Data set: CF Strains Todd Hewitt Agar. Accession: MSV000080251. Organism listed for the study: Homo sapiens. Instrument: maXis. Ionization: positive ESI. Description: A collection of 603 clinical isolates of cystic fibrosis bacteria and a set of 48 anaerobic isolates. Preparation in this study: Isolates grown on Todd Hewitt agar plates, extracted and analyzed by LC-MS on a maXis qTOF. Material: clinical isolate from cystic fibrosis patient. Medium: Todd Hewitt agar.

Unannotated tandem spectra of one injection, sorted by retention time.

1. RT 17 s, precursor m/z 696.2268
{696.228, 100%}, {176.039, 47%}, {192.010, 24%}, {210.020, 20%}, {651.205, 19%}, {468.130, 17%}, {219.051, 15%}, {490.126, 15%}, {177.035, 14%}, {162.025, 14%}, {568.184, 14%}, {160.016, 13%}, {134.980, 12%}, {602.211, 12%}, {489.127, 12%}, {235.023, 11%}, {694.250, 11%}, {521.068, 11%}, {200.010, 11%}, {488.044, 11%}, {543.151, 10%}, {427.088, 10%}, {569.200, 10%}, {679.212, 10%}, {198.066, 10%}, {469.079, 10%}, {530.192, 10%}, {430.140, 9%}, {156.022, 9%}, {193.993, 9%}, {314.038, 9%}, {405.001, 9%}, {480.028, 9%}, {273.051, 9%}, {467.130, 9%}, {278.944, 9%}

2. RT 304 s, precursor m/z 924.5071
{922.013, 100%}, {344.177, 26%}, {345.185, 12%}, {227.108, 12%}, {653.356, 12%}, {471.917, 10%}, {396.273, 9%}, {360.190, 8%}, {215.140, 8%}, {244.129, 8%}, {288.104, 8%}, {529.297, 8%}, {862.128, 8%}, {248.118, 8%}, {409.214, 8%}, {655.385, 8%}, {229.156, 7%}, {385.243, 7%}, {921.461, 7%}, {445.174, 7%}, {454.233, 7%}, {242.147, 7%}, {286.174, 7%}, {597.301, 7%}, {245.108, 7%}, {246.130, 7%}, {262.148, 7%}, {723.818, 7%}, {830.444, 7%}, {141.021, 7%}, {230.118, 7%}, {406.204, 7%}, {446.173, 7%}, {626.090, 7%}, {711.076, 7%}, {804.797, 7%}

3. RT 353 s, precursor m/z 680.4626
{680.462, 100%}, {231.153, 69%}, {215.134, 57%}, {535.099, 51%}, {273.081, 46%}, {526.265, 46%}, {208.943, 45%}, {254.985, 44%}, {117.073, 43%}, {249.090, 42%}, {348.979, 42%}, {259.045, 40%}, {663.328, 40%}, {225.103, 40%}, {357.753, 39%}, {464.914, 38%}, {677.581, 38%}, {668.438, 36%}, {300.900, 35%}, {472.324, 35%}, {493.874, 35%}, {357.024, 35%}, {475.041, 35%}, {137.053, 33%}, {249.153, 33%}, {323.199, 33%}, {262.075, 32%}, {297.171, 32%}, {309.240, 32%}, {466.904, 32%}, {552.992, 32%}, {341.187, 31%}, {438.943, 31%}, {471.003, 31%}, {472.704, 31%}, {116.066, 31%}

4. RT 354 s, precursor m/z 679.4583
{679.458, 100%}, {316.162, 11%}, {361.023, 10%}, {121.077, 10%}, {309.156, 10%}, {284.163, 10%}, {195.116, 10%}, {249.040, 10%}, {419.716, 10%}, {564.981, 10%}, {502.462, 9%}, {84.079, 9%}, {117.998, 9%}, {159.091, 9%}, {287.181, 9%}, {538.304, 9%}, {546.266, 9%}, {145.051, 9%}, {334.180, 9%}, {437.194, 9%}, {178.025, 8%}, {340.159, 8%}, {283.015, 8%}, {429.000, 8%}, {445.691, 8%}, {485.198, 8%}, {355.189, 8%}, {370.081, 8%}, {439.980, 8%}, {574.795, 8%}, {367.287, 7%}, {526.516, 7%}, {530.886, 7%}, {584.986, 7%}, {588.328, 7%}, {478.783, 7%}

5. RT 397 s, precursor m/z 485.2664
{445.231, 100%}, {195.004, 22%}, {446.232, 19%}, {325.273, 19%}, {427.212, 13%}, {361.209, 10%}, {120.964, 10%}, {159.074, 10%}, {254.316, 10%}, {423.210, 10%}, {354.920, 9%}, {439.372, 9%}, {355.133, 9%}, {364.963, 9%}, {269.030, 9%}, {445.312, 9%}, {164.010, 9%}, {467.446, 9%}, {312.697, 9%}, {365.258, 8%}, {418.468, 8%}, {215.891, 8%}, {238.043, 8%}, {226.971, 8%}, {185.167, 8%}, {320.133, 8%}, {351.904, 8%}, {445.175, 8%}, {212.009, 8%}, {306.969, 8%}, {483.292, 8%}, {151.011, 7%}, {445.947, 7%}, {448.950, 7%}, {462.282, 7%}, {242.137, 7%}

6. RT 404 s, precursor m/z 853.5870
{853.588, 100%}, {450.222, 17%}, {171.157, 16%}, {488.260, 14%}, {441.324, 14%}, {662.054, 14%}, {472.207, 14%}, {115.077, 13%}, {149.004, 13%}, {456.261, 13%}, {195.008, 12%}, {316.197, 12%}, {421.331, 12%}, {362.267, 12%}, {616.385, 12%}, {182.015, 12%}, {363.229, 12%}, {574.218, 12%}, {176.134, 11%}, {429.157, 11%}, {810.097, 11%}, {266.191, 11%}, {553.459, 11%}, {642.341, 11%}, {437.179, 11%}, {750.409, 11%}, {562.418, 10%}, {774.036, 10%}, {816.930, 10%}, {151.008, 10%}, {234.176, 10%}, {851.632, 10%}, {582.144, 9%}, {792.960, 9%}, {160.154, 9%}, {461.192, 9%}

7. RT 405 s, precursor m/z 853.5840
{853.585, 100%}, {423.361, 19%}, {311.180, 17%}, {129.110, 15%}, {274.974, 15%}, {671.267, 15%}, {248.949, 14%}, {765.097, 14%}, {444.940, 14%}, {495.035, 13%}, {850.060, 13%}, {316.190, 12%}, {623.418, 12%}, {620.860, 12%}, {687.339, 12%}, {175.131, 12%}, {402.228, 12%}, {422.111, 12%}, {511.423, 12%}, {849.618, 12%}, {117.095, 11%}, {692.284, 11%}, {460.164, 11%}, {782.493, 10%}, {439.210, 10%}, {466.132, 10%}, {334.991, 10%}, {339.302, 10%}, {734.404, 10%}, {582.392, 9%}, {599.364, 9%}, {377.989, 9%}, {407.291, 9%}, {437.208, 9%}, {680.944, 9%}, {793.335, 9%}

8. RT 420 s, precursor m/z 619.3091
{619.309, 100%}, {482.221, 24%}, {386.899, 19%}, {522.065, 18%}, {316.183, 16%}, {181.158, 15%}, {539.347, 14%}, {592.284, 14%}, {309.163, 14%}, {344.193, 14%}, {373.270, 14%}, {356.235, 14%}, {118.088, 13%}, {202.101, 13%}, {546.360, 13%}, {489.266, 13%}, {233.160, 12%}, {495.203, 12%}, {575.272, 12%}, {231.147, 12%}, {365.058, 12%}, {289.010, 11%}, {461.201, 11%}, {365.153, 11%}, {582.532, 11%}, {168.104, 11%}, {204.135, 11%}, {289.170, 11%}, {329.199, 11%}, {617.175, 11%}, {378.225, 10%}, {337.152, 10%}, {540.072, 10%}, {481.039, 10%}, {396.879, 10%}, {431.288, 9%}

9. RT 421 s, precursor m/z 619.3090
{619.309, 100%}, {265.095, 18%}, {157.077, 18%}, {203.111, 18%}, {85.048, 14%}, {509.052, 14%}, {522.173, 14%}, {129.110, 13%}, {288.088, 13%}, {375.874, 13%}, {535.766, 12%}, {539.343, 12%}, {546.025, 12%}, {323.099, 12%}, {521.256, 12%}, {615.976, 12%}, {499.354, 12%}, {267.194, 11%}, {275.171, 11%}, {348.222, 11%}, {246.006, 11%}, {292.137, 11%}, {349.194, 11%}, {535.899, 11%}, {133.088, 11%}, {168.982, 11%}, {229.020, 11%}, {407.335, 11%}, {450.167, 11%}, {297.105, 11%}, {395.981, 10%}, {540.349, 10%}, {135.003, 10%}, {549.207, 10%}, {453.882, 10%}, {309.163, 10%}

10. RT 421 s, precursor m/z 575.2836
{575.285, 100%}, {529.270, 18%}, {276.995, 17%}, {487.237, 17%}, {455.331, 16%}, {169.986, 14%}, {284.144, 14%}, {220.997, 14%}, {267.158, 14%}, {367.218, 14%}, {131.003, 13%}, {211.011, 13%}, {418.032, 13%}, {290.173, 12%}, {311.026, 12%}, {379.196, 12%}, {418.988, 12%}, {302.250, 12%}, {303.984, 12%}, {371.003, 12%}, {526.252, 12%}, {232.897, 11%}, {353.094, 11%}, {302.880, 11%}, {440.064, 11%}, {188.990, 11%}, {548.639, 11%}, {164.982, 11%}, {303.149, 10%}, {525.237, 10%}, {437.807, 10%}, {264.950, 10%}, {314.242, 10%}, {353.005, 10%}, {366.868, 10%}, {446.921, 10%}

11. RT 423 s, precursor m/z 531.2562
{531.257, 100%}, {411.309, 28%}, {229.153, 17%}, {89.061, 16%}, {144.078, 15%}, {339.221, 15%}, {211.109, 14%}, {167.113, 14%}, {485.203, 14%}, {120.080, 14%}, {107.110, 13%}, {291.187, 13%}, {286.134, 13%}, {451.301, 13%}, {245.155, 13%}, {433.044, 12%}, {239.084, 12%}, {450.218, 12%}, {111.115, 11%}, {338.976, 11%}, {437.197, 11%}, {481.200, 11%}, {192.885, 11%}, {350.052, 11%}, {454.539, 11%}, {140.076, 11%}, {245.127, 11%}, {283.172, 11%}, {488.237, 11%}, {72.093, 10%}, {160.078, 10%}, {381.033, 10%}, {277.150, 9%}, {195.003, 9%}, {367.942, 9%}, {374.957, 9%}

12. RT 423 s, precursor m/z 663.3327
{663.333, 100%}, {661.448, 74%}, {531.261, 16%}, {120.086, 15%}, {184.910, 15%}, {439.188, 15%}, {446.278, 14%}, {563.394, 14%}, {651.351, 14%}, {463.217, 13%}, {629.508, 13%}, {223.067, 12%}, {451.370, 12%}, {487.228, 12%}, {229.150, 12%}, {495.282, 12%}, {491.207, 12%}, {133.097, 11%}, {661.514, 11%}, {459.247, 11%}, {476.020, 11%}, {413.314, 11%}, {574.275, 11%}, {636.154, 11%}, {389.213, 10%}, {167.021, 10%}, {427.297, 10%}, {506.046, 10%}, {532.017, 10%}, {262.084, 10%}, {309.069, 10%}, {542.329, 9%}, {552.331, 9%}, {603.981, 9%}, {450.745, 9%}, {551.338, 9%}

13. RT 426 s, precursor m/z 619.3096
{619.310, 100%}, {499.359, 11%}, {235.117, 5%}, {617.363, 5%}, {435.157, 5%}, {248.050, 4%}, {500.366, 4%}, {445.217, 4%}, {448.242, 4%}, {478.279, 4%}, {615.946, 4%}, {265.107, 4%}, {470.270, 4%}, {114.088, 4%}, {552.356, 4%}, {175.041, 4%}, {609.485, 4%}, {342.175, 4%}, {617.253, 4%}, {174.145, 3%}, {177.115, 3%}, {195.122, 3%}, {433.111, 3%}, {126.054, 3%}, {489.236, 3%}, {131.003, 3%}, {235.950, 3%}, {293.907, 3%}, {242.282, 3%}, {244.117, 3%}, {422.242, 3%}, {508.742, 3%}, {290.931, 3%}, {190.046, 3%}, {555.365, 3%}, {95.084, 3%}

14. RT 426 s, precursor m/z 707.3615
{707.362, 100%}, {133.079, 8%}, {534.768, 7%}, {488.990, 7%}, {562.848, 7%}, {365.132, 6%}, {672.257, 6%}, {633.795, 6%}, {201.093, 6%}, {532.036, 6%}, {283.179, 6%}, {471.275, 6%}, {619.286, 6%}, {637.288, 6%}, {569.247, 5%}, {498.238, 5%}, {432.768, 5%}, {553.029, 5%}, {606.430, 5%}, {657.301, 5%}, {305.112, 5%}, {439.756, 5%}, {526.763, 5%}, {539.283, 5%}, {213.232, 5%}, {605.497, 5%}, {654.425, 5%}, {524.999, 5%}, {358.170, 4%}, {356.836, 4%}, {476.702, 4%}, {221.233, 4%}, {583.925, 4%}, {467.085, 4%}, {241.151, 4%}, {413.254, 4%}

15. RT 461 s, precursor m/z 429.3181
{429.320, 100%}, {324.330, 16%}, {427.230, 14%}, {427.207, 12%}, {327.074, 10%}, {331.739, 10%}, {174.048, 10%}, {213.087, 9%}, {202.103, 9%}, {373.223, 9%}, {109.098, 9%}, {331.204, 8%}, {269.118, 8%}, {427.351, 8%}, {355.200, 8%}, {409.694, 7%}, {120.977, 7%}, {227.981, 7%}, {259.074, 7%}, {257.136, 7%}, {269.075, 7%}, {309.286, 6%}, {144.955, 6%}, {184.167, 6%}, {337.200, 6%}, {391.103, 6%}, {427.222, 6%}, {394.313, 6%}, {149.024, 5%}, {339.233, 5%}, {405.163, 5%}, {294.091, 5%}, {278.233, 5%}, {375.450, 5%}, {177.141, 5%}, {427.791, 4%}

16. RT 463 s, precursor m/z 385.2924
{385.291, 100%}, {123.120, 18%}, {232.057, 16%}, {265.789, 15%}, {96.079, 15%}, {260.946, 14%}, {348.296, 14%}, {286.141, 14%}, {206.065, 13%}, {325.337, 13%}, {162.938, 13%}, {228.239, 13%}, {177.951, 12%}, {280.796, 12%}, {130.998, 12%}, {222.951, 12%}, {233.124, 12%}, {283.163, 11%}, {189.039, 11%}, {140.886, 10%}, {216.996, 10%}, {324.324, 10%}, {157.084, 9%}, {383.209, 9%}, {286.319, 8%}, {250.064, 8%}, {272.858, 7%}, {301.169, 6%}

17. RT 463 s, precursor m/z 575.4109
{575.413, 100%}, {297.030, 10%}, {258.099, 10%}, {132.102, 10%}, {323.099, 10%}, {311.117, 9%}, {347.213, 9%}, {434.975, 9%}, {402.208, 8%}, {418.236, 8%}, {509.280, 8%}, {511.211, 8%}, {464.948, 8%}, {312.992, 8%}, {365.255, 8%}, {194.936, 7%}, {231.174, 7%}, {384.229, 7%}, {379.165, 7%}, {512.934, 7%}, {235.101, 7%}, {341.874, 7%}, {366.302, 7%}, {523.205, 7%}, {67.089, 6%}, {219.080, 6%}, {462.982, 6%}, {555.449, 6%}, {131.085, 6%}, {278.771, 6%}, {287.087, 6%}, {231.095, 6%}, {273.131, 6%}, {334.286, 6%}, {353.984, 6%}, {277.064, 5%}

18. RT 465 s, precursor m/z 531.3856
{531.387, 100%}, {243.180, 13%}, {452.148, 11%}, {244.130, 11%}, {474.287, 11%}, {103.119, 10%}, {142.024, 10%}, {130.855, 10%}, {99.990, 10%}, {184.986, 10%}, {164.929, 9%}, {127.091, 9%}, {369.221, 9%}, {323.192, 8%}, {383.217, 8%}, {251.064, 8%}, {485.352, 8%}, {174.035, 8%}, {199.891, 8%}, {301.232, 8%}, {115.088, 8%}, {269.043, 8%}, {177.080, 8%}, {259.071, 8%}, {502.908, 8%}, {184.154, 7%}, {372.118, 7%}, {343.224, 7%}, {361.160, 7%}, {501.304, 7%}, {328.193, 7%}, {482.335, 7%}, {512.340, 7%}, {186.905, 7%}, {471.236, 6%}, {454.128, 6%}

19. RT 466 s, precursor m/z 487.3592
{487.359, 100%}, {179.115, 11%}, {269.092, 11%}, {190.043, 11%}, {305.167, 11%}, {485.387, 10%}, {140.069, 10%}, {232.015, 10%}, {189.061, 10%}, {195.136, 10%}, {284.841, 9%}, {366.084, 9%}, {209.023, 9%}, {353.274, 8%}, {184.178, 8%}, {289.213, 8%}, {209.130, 8%}, {134.127, 8%}, {270.882, 8%}, {291.197, 8%}, {264.138, 7%}, {229.150, 7%}, {284.184, 7%}, {192.088, 7%}, {224.948, 7%}, {172.097, 6%}, {243.946, 6%}, {283.347, 6%}, {409.235, 6%}, {386.720, 6%}, {485.356, 6%}, {427.207, 6%}, {427.240, 5%}, {455.044, 5%}, {172.995, 5%}, {485.479, 5%}

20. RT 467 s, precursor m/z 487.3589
{487.360, 100%}, {401.825, 12%}, {273.114, 11%}, {335.971, 11%}, {427.207, 10%}, {363.343, 10%}, {351.840, 9%}, {186.916, 9%}, {285.086, 9%}, {317.159, 9%}, {247.167, 9%}, {139.078, 8%}, {173.076, 8%}, {166.985, 8%}, {226.118, 8%}, {200.980, 7%}, {315.187, 7%}, {331.373, 7%}, {430.228, 7%}, {246.986, 7%}, {134.025, 7%}, {367.138, 7%}, {459.494, 7%}, {272.084, 7%}, {215.175, 7%}, {379.115, 6%}, {236.041, 6%}, {211.153, 6%}, {239.096, 6%}, {334.333, 6%}, {400.224, 6%}, {485.163, 6%}, {158.959, 6%}, {256.269, 6%}, {283.122, 6%}, {241.089, 5%}

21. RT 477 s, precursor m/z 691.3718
{691.363, 100%}, {425.216, 24%}, {299.186, 16%}, {111.122, 14%}, {203.136, 14%}, {309.192, 14%}, {488.928, 13%}, {653.403, 13%}, {273.147, 13%}, {689.434, 13%}, {462.277, 12%}, {302.952, 12%}, {447.170, 12%}, {329.332, 11%}, {587.418, 11%}, {102.113, 11%}, {578.519, 10%}, {388.058, 10%}, {591.464, 10%}, {655.346, 10%}, {351.244, 10%}, {421.813, 10%}, {544.897, 10%}, {575.272, 10%}, {384.187, 10%}, {198.858, 10%}, {339.299, 10%}, {540.895, 10%}, {299.252, 9%}, {388.720, 9%}, {361.156, 9%}, {373.170, 9%}, {519.239, 9%}, {590.443, 9%}, {592.333, 9%}, {624.954, 9%}

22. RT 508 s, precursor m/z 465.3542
{465.354, 100%}, {353.226, 15%}, {354.230, 14%}, {162.059, 10%}, {221.165, 9%}, {177.045, 7%}, {109.102, 7%}, {369.790, 7%}, {291.058, 7%}, {89.059, 6%}, {368.356, 6%}, {382.964, 6%}, {462.332, 6%}, {189.006, 6%}, {205.010, 6%}, {442.005, 6%}, {134.996, 6%}, {187.106, 6%}, {353.266, 6%}, {135.012, 5%}, {389.131, 5%}, {460.496, 5%}, {186.948, 5%}, {311.295, 5%}, {328.315, 5%}, {376.178, 5%}, {262.107, 4%}, {258.818, 4%}, {462.076, 4%}, {463.205, 3%}

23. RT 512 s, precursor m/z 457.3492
{457.348, 100%}, {161.096, 11%}, {216.925, 11%}, {399.243, 10%}, {188.081, 10%}, {174.103, 9%}, {449.252, 9%}, {121.099, 9%}, {257.113, 8%}, {347.335, 8%}, {218.022, 8%}, {295.928, 8%}, {433.731, 8%}, {123.116, 7%}, {277.216, 7%}, {158.013, 7%}, {345.278, 6%}, {445.053, 6%}, {455.281, 6%}, {311.850, 6%}, {230.129, 6%}, {117.064, 5%}, {217.157, 5%}, {249.219, 5%}, {255.849, 4%}, {140.901, 4%}

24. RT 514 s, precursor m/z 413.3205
{413.324, 100%}, {299.264, 31%}, {109.097, 20%}, {97.101, 15%}, {200.020, 12%}, {203.107, 12%}, {244.244, 12%}, {283.262, 11%}, {276.224, 10%}, {160.098, 10%}, {300.269, 9%}, {129.100, 9%}, {129.082, 9%}, {206.962, 9%}, {340.980, 9%}, {153.096, 8%}, {366.330, 8%}, {63.056, 8%}, {123.116, 8%}, {224.882, 8%}, {357.139, 8%}, {375.654, 8%}, {327.081, 8%}, {173.029, 7%}, {266.067, 7%}, {159.018, 7%}, {111.096, 7%}, {366.197, 7%}, {410.393, 7%}, {371.162, 6%}, {339.396, 6%}, {299.295, 6%}, {196.814, 5%}

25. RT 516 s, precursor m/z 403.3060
{171.137, 100%}, {148.081, 16%}, {84.081, 16%}, {243.226, 12%}, {172.146, 12%}, {134.019, 12%}, {301.114, 12%}, {343.220, 12%}, {123.114, 12%}, {164.921, 11%}, {401.171, 11%}, {165.061, 10%}, {101.063, 9%}, {129.087, 9%}, {213.165, 9%}, {289.283, 9%}, {111.080, 9%}, {373.116, 9%}, {355.204, 8%}, {389.159, 8%}, {384.329, 7%}, {284.079, 5%}

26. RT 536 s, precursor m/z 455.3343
{455.333, 100%}, {380.656, 11%}, {267.135, 9%}, {151.147, 9%}, {285.267, 9%}, {100.111, 8%}, {177.088, 8%}, {281.002, 8%}, {182.160, 7%}, {275.257, 7%}, {400.701, 7%}, {309.236, 7%}, {219.068, 7%}, {380.389, 6%}, {235.098, 6%}, {250.101, 6%}, {419.309, 6%}, {323.224, 5%}, {336.013, 5%}, {413.330, 5%}, {111.117, 5%}, {339.247, 5%}, {301.114, 5%}, {375.365, 5%}, {184.910, 4%}

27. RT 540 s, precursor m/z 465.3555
{465.353, 100%}, {353.227, 17%}, {463.299, 12%}, {252.143, 11%}, {290.129, 10%}, {276.300, 10%}, {90.004, 9%}, {134.032, 9%}, {272.172, 9%}, {368.251, 9%}, {393.343, 9%}, {136.913, 8%}, {135.114, 8%}, {273.216, 7%}, {168.886, 7%}, {166.056, 7%}, {293.181, 7%}, {313.351, 7%}, {394.996, 7%}, {457.558, 7%}, {282.347, 6%}, {459.921, 6%}, {463.389, 5%}, {233.975, 5%}, {236.090, 5%}, {405.135, 5%}, {336.142, 4%}, {282.735, 4%}, {299.272, 4%}

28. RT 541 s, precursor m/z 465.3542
{465.354, 100%}, {353.229, 19%}, {91.055, 6%}, {232.135, 5%}, {174.993, 5%}, {268.994, 4%}, {439.656, 4%}, {163.070, 4%}, {177.098, 4%}, {309.177, 4%}, {313.277, 4%}, {102.092, 4%}, {133.109, 4%}, {348.310, 4%}, {354.721, 4%}, {356.870, 4%}, {191.109, 4%}, {450.336, 4%}, {306.206, 4%}, {294.030, 3%}, {190.122, 3%}, {203.077, 3%}, {187.144, 3%}, {421.218, 3%}, {429.713, 3%}, {330.199, 3%}, {327.232, 3%}, {149.099, 3%}, {167.060, 3%}, {295.159, 3%}, {368.335, 3%}, {463.342, 3%}, {422.168, 3%}, {459.443, 3%}, {131.048, 3%}, {249.134, 3%}

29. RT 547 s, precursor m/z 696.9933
{523.470, 100%}, {524.469, 31%}, {525.481, 31%}, {244.164, 20%}, {552.506, 20%}, {178.009, 19%}, {245.187, 18%}, {303.226, 17%}, {293.107, 16%}, {550.997, 16%}, {688.987, 16%}, {140.901, 15%}, {586.844, 15%}, {428.157, 15%}, {524.871, 15%}, {90.979, 15%}, {186.122, 15%}, {215.142, 15%}, {291.238, 14%}, {212.921, 14%}, {255.173, 14%}, {307.164, 14%}, {524.561, 14%}, {175.130, 14%}, {688.504, 14%}, {251.897, 14%}, {523.519, 14%}, {255.150, 13%}, {288.149, 13%}, {485.212, 13%}, {252.187, 13%}, {437.894, 13%}, {561.307, 13%}, {334.162, 12%}, {350.153, 12%}, {461.299, 12%}

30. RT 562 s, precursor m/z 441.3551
{441.355, 100%}, {145.108, 14%}, {223.207, 12%}, {257.088, 12%}, {296.808, 12%}, {410.467, 11%}, {184.889, 10%}, {265.115, 10%}, {179.115, 10%}, {439.310, 10%}, {97.099, 9%}, {328.197, 9%}, {405.192, 8%}, {402.284, 8%}, {438.827, 6%}
